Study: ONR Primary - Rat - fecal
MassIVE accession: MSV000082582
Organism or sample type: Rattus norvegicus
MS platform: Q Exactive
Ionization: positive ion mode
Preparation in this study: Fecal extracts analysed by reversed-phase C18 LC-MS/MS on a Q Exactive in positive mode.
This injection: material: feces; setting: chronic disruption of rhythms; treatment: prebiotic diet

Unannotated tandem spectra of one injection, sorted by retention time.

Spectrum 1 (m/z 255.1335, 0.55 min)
#1 [57.0341]=36
#2 [60.0561]=32
#3 [69.0339]=263
#4 [70.0655]=156
#5 [74.9334]=29
#6 [81.0337]=162
#7 [83.0493]=242
#8 [84.9602]=58
#9 [85.0287]=74
#10 [97.0284]=39
#11 [98.0601]=55
#12 [101.0597]=47
#13 [109.0286]=44
#14 [111.0439]=258
#15 [116.0713]=36
#16 [123.0916]=473
#17 [127.0393]=43
#18 [129.0546]=183
#19 [138.0551]=82
#20 [140.0823]=59
#21 [150.0917]=151
#22 [156.0657]=142
#23 [158.9279]=33
#24 [167.1187]=51
#25 [194.1291]=45
#26 [195.1127]=485
#27 [196.0969]=364
#28 [196.1143]=120
#29 [197.0998]=37
#30 [209.1290]=194
#31 [212.1391]=60
#32 [237.9087]=45
#33 [255.1319]=1000

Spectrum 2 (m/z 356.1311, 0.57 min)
#1 [82.9627]=66
#2 [84.0811]=95
#3 [86.0153]=64
#4 [160.8904]=69
#5 [194.0797]=97
#6 [257.0620]=113
#7 [356.1335]=1000

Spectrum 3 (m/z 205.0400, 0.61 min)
#1 [72.0774]=65
#2 [117.0351]=70
#3 [130.1060]=77
#4 [169.0650]=302
#5 [170.0725]=503
#6 [177.0469]=106
#7 [187.0307]=281
#8 [205.0411]=1000

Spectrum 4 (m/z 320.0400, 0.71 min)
#1 [74.8843]=40
#2 [168.0573]=202
#3 [175.0308]=190
#4 [178.1022]=54
#5 [203.0260]=1000
#6 [204.0294]=69
#7 [221.0370]=85
#8 [284.9979]=68
#9 [320.0369]=392

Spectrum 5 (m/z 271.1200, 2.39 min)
#1 [62.9933]=36
#2 [84.9599]=276
#3 [174.9001]=47
#4 [192.9107]=206
#5 [210.9205]=72
#6 [220.9073]=61
#7 [228.0504]=43
#8 [248.9004]=108
#9 [271.1167]=1000

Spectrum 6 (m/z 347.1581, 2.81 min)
#1 [73.9060]=28
#2 [180.1026]=42
#3 [204.0634]=401
#4 [311.2035]=38
#5 [347.1578]=1000

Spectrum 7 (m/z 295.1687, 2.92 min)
#1 [119.0857]=42
#2 [181.1008]=46
#3 [193.1001]=43
#4 [207.1169]=142
#5 [209.1335]=235
#6 [221.1330]=131
#7 [234.1407]=40
#8 [249.1638]=1000
#9 [250.1705]=64
#10 [267.1385]=136

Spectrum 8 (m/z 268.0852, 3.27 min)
#1 [81.0697]=53
#2 [161.0961]=62
#3 [173.0962]=80
#4 [192.9823]=61
#5 [207.1009]=67
#6 [227.0590]=387
#7 [245.0697]=1000
#8 [246.0750]=75
#9 [263.0806]=325

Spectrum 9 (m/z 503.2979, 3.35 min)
#1 [130.8294]=54
#2 [175.1464]=58
#3 [298.8625]=61
#4 [332.7703]=56
#5 [395.2933]=133
#6 [396.2982]=134
#7 [501.4525]=77
#8 [503.2935]=1000

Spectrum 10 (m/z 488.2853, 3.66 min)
#1 [110.0712]=75
#2 [178.0978]=311
#3 [184.1081]=104
#4 [196.1082]=1000
#5 [488.2919]=253

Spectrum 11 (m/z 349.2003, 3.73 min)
#1 [74.9889]=54
#2 [81.0704]=97
#3 [84.8751]=61
#4 [93.0700]=81
#5 [95.0856]=299
#6 [105.0699]=110
#7 [119.0856]=131
#8 [121.1010]=81
#9 [147.0800]=103
#10 [147.1173]=109
#11 [157.1023]=69
#12 [163.0760]=70
#13 [185.1319]=83
#14 [187.1478]=160
#15 [211.0874]=65
#16 [225.1642]=349
#17 [239.1802]=80
#18 [243.1753]=439
#19 [243.8505]=65
#20 [267.1744]=139
#21 [271.1694]=103
#22 [285.1851]=366
#23 [289.0135]=86
#24 [289.1790]=1000
#25 [290.1828]=144
#26 [313.2157]=97
#27 [331.1898]=401
#28 [331.2259]=136
#29 [349.1987]=794

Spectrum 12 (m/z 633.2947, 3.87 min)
#1 [70.9021]=45
#2 [74.0983]=56
#3 [117.8453]=58
#4 [140.0682]=56
#5 [197.2262]=57
#6 [285.2692]=58
#7 [286.9266]=57
#8 [383.1272]=1000
#9 [384.1270]=58
#10 [401.1375]=460
#11 [508.2125]=314
#12 [596.4053]=62
#13 [633.2919]=109

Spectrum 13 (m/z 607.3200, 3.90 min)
#1 [54.0167]=44
#2 [125.1426]=56
#3 [140.0686]=61
#4 [180.1018]=1000
#5 [257.1656]=213
#6 [303.1702]=272
#7 [315.1311]=50
#8 [370.2741]=61
#9 [427.1959]=54
#10 [464.2193]=129
#11 [600.3062]=66

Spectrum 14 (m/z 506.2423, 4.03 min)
#1 [171.0919]=52
#2 [247.8726]=42
#3 [348.0524]=47
#4 [401.2025]=86
#5 [419.2116]=60
#6 [437.2203]=49
#7 [461.8131]=45
#8 [465.2172]=221
#9 [483.2277]=1000
#10 [484.2267]=74

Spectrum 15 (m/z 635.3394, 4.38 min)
#1 [148.0734]=195
#2 [202.0838]=398
#3 [204.0635]=122
#4 [206.0789]=196
#5 [327.1680]=151
#6 [331.1625]=1000
#7 [332.1658]=86

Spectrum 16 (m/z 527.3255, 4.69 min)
#1 [75.0267]=112
#2 [108.8558]=62
#3 [132.0487]=70
#4 [148.8266]=78
#5 [282.8087]=69
#6 [308.1437]=71
#7 [328.2018]=83
#8 [342.2177]=1000
#9 [370.2156]=69
#10 [377.4202]=71
#11 [380.1911]=93
#12 [384.2279]=298
#13 [388.2251]=89
#14 [392.9397]=82
#15 [402.2388]=134
#16 [440.9366]=76
#17 [527.3318]=890

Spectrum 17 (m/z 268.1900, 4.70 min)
#1 [95.0857]=83
#2 [250.1781]=1000
#3 [251.2032]=67
#4 [268.1883]=984

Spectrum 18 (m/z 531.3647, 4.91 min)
#1 [68.4306]=508
#2 [102.7199]=680
#3 [104.4320]=564
#4 [104.5032]=539
#5 [463.2411]=1000

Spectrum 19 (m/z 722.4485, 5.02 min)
#1 [52.0829]=48
#2 [53.0028]=51
#3 [87.0607]=55
#4 [180.1021]=1000
#5 [305.1855]=306
#6 [324.3123]=77
#7 [406.9490]=61
#8 [430.2712]=526

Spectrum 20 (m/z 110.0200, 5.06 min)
#1 [67.0545]=80
#2 [77.9991]=107
#3 [87.0042]=1000
#4 [88.0044]=83
#5 [96.0095]=88

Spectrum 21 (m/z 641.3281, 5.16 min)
#1 [212.0660]=374
#2 [224.0660]=1000
#3 [225.0686]=48
#4 [315.1677]=194
#5 [337.1499]=616
#6 [338.1527]=51
#7 [349.1502]=117

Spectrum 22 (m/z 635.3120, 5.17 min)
#1 [180.1022]=57
#2 [224.0593]=185
#3 [242.0700]=67
#4 [331.1340]=191
#5 [343.1395]=61
#6 [349.1440]=1000
#7 [350.1465]=81
#8 [367.1548]=309
#9 [385.1455]=106
#10 [456.2169]=90
#11 [510.2278]=145

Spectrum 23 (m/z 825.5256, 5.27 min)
#1 [413.2669]=134
#2 [435.2487]=1000
#3 [436.2531]=109

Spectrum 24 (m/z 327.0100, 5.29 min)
#1 [98.9843]=1000
#2 [147.1166]=43
#3 [174.9927]=136
#4 [189.1274]=112
#5 [202.0838]=101
#6 [309.2566]=53

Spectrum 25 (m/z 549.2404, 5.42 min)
#1 [270.2019]=42
#2 [392.9777]=46
#3 [413.2662]=965
#4 [414.2698]=152
#5 [435.2486]=1000
#6 [436.2507]=155
#7 [472.4428]=58

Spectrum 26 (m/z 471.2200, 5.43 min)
#1 [80.9481]=598
#2 [413.2662]=102
#3 [429.2316]=99
#4 [435.2487]=1000
#5 [436.2530]=126
#6 [447.2428]=198
#7 [448.2436]=131
#8 [465.2540]=126

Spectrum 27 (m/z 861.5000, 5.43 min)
#1 [74.9014]=40
#2 [80.9481]=299
#3 [370.9997]=51
#4 [413.2673]=181
#5 [435.2483]=1000
#6 [471.2273]=343
#7 [471.3001]=56

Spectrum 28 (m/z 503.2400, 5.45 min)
#1 [57.0420]=41
#2 [60.8914]=45
#3 [94.9968]=43
#4 [135.0888]=58
#5 [245.8799]=57
#6 [414.8231]=60
#7 [435.2484]=1000
#8 [436.2531]=201
#9 [460.2990]=58
#10 [467.0606]=70

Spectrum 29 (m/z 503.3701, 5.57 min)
#1 [89.0599]=34
#2 [104.8899]=32
#3 [125.0003]=54
#4 [149.9053]=35
#5 [155.8461]=36
#6 [178.0497]=32
#7 [316.1593]=35
#8 [435.2512]=292
#9 [503.3719]=1000

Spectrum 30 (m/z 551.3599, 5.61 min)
#1 [100.0071]=42
#2 [136.1120]=307
#3 [162.0723]=51
#4 [180.1019]=1000
#5 [195.9061]=50
#6 [250.9387]=49
#7 [259.1809]=112
#8 [377.3815]=61
#9 [384.2679]=60
#10 [493.7672]=53
#11 [523.6933]=55

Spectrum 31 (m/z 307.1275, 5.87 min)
#1 [90.9765]=85
#2 [159.0397]=849
#3 [165.0009]=46
#4 [307.1281]=1000

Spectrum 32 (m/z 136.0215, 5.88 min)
#1 [67.0550]=25
#2 [69.0709]=23
#3 [81.0707]=31
#4 [91.0544]=34
#5 [93.0702]=35
#6 [93.1226]=26
#7 [107.0858]=46
#8 [136.0216]=1000

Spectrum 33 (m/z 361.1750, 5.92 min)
#1 [62.9823]=29
#2 [122.8298]=28
#3 [250.8630]=31
#4 [321.1826]=218
#5 [343.1655]=136
#6 [361.1752]=1000

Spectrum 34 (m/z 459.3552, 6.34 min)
#1 [63.0156]=30
#2 [127.9192]=39
#3 [153.1037]=39
#4 [169.8272]=33
#5 [216.1507]=36
#6 [311.8934]=36
#7 [417.2382]=139
#8 [453.9444]=40
#9 [459.3552]=1000

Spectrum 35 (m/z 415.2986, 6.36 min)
#1 [51.0344]=90
#2 [80.9480]=160
#3 [90.9767]=235
#4 [109.1014]=183
#5 [115.0365]=1000
#6 [220.8306]=125
#7 [275.0028]=119
#8 [305.8274]=123
#9 [323.2506]=130
#10 [397.3110]=617

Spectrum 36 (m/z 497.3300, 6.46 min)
#1 [389.3127]=54
#2 [425.3416]=130
#3 [426.3426]=63
#4 [433.3401]=1000
#5 [434.3425]=150

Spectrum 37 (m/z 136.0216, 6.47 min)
#1 [53.9924]=20
#2 [57.9164]=22
#3 [67.9041]=23
#4 [71.0295]=30
#5 [71.0796]=21
#6 [79.0548]=35
#7 [93.0703]=48
#8 [95.0857]=26
#9 [107.0857]=30
#10 [136.0217]=1000

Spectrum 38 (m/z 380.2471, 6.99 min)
#1 [61.0225]=56
#2 [122.0704]=60
#3 [123.0901]=68
#4 [321.2103]=522
#5 [339.2206]=1000
#6 [340.2252]=71
#7 [357.2294]=462

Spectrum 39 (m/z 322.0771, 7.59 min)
#1 [281.0503]=113
#2 [283.0295]=101
#3 [299.0612]=1000
#4 [300.0624]=141

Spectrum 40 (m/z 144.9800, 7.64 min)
#1 [62.9295]=180
#2 [103.9555]=109
#3 [121.9661]=1000
#4 [144.9821]=54
